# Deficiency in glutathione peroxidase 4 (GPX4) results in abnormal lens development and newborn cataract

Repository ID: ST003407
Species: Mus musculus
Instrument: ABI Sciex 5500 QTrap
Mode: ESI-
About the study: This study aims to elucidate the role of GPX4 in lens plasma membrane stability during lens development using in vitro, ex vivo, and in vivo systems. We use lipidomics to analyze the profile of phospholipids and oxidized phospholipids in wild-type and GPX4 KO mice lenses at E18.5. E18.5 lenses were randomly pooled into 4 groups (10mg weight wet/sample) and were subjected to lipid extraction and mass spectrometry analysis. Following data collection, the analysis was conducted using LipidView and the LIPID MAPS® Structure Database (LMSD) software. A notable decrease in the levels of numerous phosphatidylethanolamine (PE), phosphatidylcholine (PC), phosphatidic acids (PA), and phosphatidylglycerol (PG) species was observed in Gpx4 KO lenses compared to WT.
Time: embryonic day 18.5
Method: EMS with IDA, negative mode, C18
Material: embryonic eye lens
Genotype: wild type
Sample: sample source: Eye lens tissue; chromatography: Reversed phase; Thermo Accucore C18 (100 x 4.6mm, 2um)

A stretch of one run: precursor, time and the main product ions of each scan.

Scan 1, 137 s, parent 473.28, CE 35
204.58 : 177; 266.58 : 169; 456.77 : 999; 457.73 : 100; 473.56 : 292

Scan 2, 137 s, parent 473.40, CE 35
267.16 : 100; 456.70 : 999; 457.68 : 342

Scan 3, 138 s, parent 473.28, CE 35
204.63 : 394; 400.79 : 336; 456.61 : 999; 457.68 : 288

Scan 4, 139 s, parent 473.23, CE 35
472.69 : 999

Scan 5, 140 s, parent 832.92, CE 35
304.56 : 116; 310.45 : 204; 340.53 : 87; 374.37 : 97; 376.61 : 209; 430.46 : 82; 446.57 : 102; 471.60 : 87; 472.66 : 999; 501.42 : 87; 504.48 : 131; 588.47 : 116; 596.44 : 97; 608.57 : 189; 636.57 : 102; 668.57 : 116; 672.62 : 87; 832.57 : 126

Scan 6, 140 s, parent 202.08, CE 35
164.26 : 999; 166.10 : 557; 202.05 : 300

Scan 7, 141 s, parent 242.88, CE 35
128.43 : 224; 130.42 : 180; 152.19 : 202; 154.27 : 157; 156.17 : 202; 158.35 : 258; 162.00 : 180; 168.59 : 146; 172.32 : 101; 175.08 : 337; 178.34 : 112; 178.78 : 90; 180.72 : 135; 182.24 : 449; 196.48 : 606; 198.24 : 90; 202.48 : 303; 222.36 : 999

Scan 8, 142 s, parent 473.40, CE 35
472.68 : 999; 473.77 : 10

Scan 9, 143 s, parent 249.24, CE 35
142.27 : 180; 144.24 : 160; 160.27 : 120; 219.69 : 300; 228.46 : 440; 249.07 : 999

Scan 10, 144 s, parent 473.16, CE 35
452.52 : 999; 456.80 : 832

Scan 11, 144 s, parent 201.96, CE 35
164.21 : 895; 164.96 : 84; 166.39 : 999; 202.07 : 240

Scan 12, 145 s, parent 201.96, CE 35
164.22 : 999; 166.21 : 453; 183.34 : 44
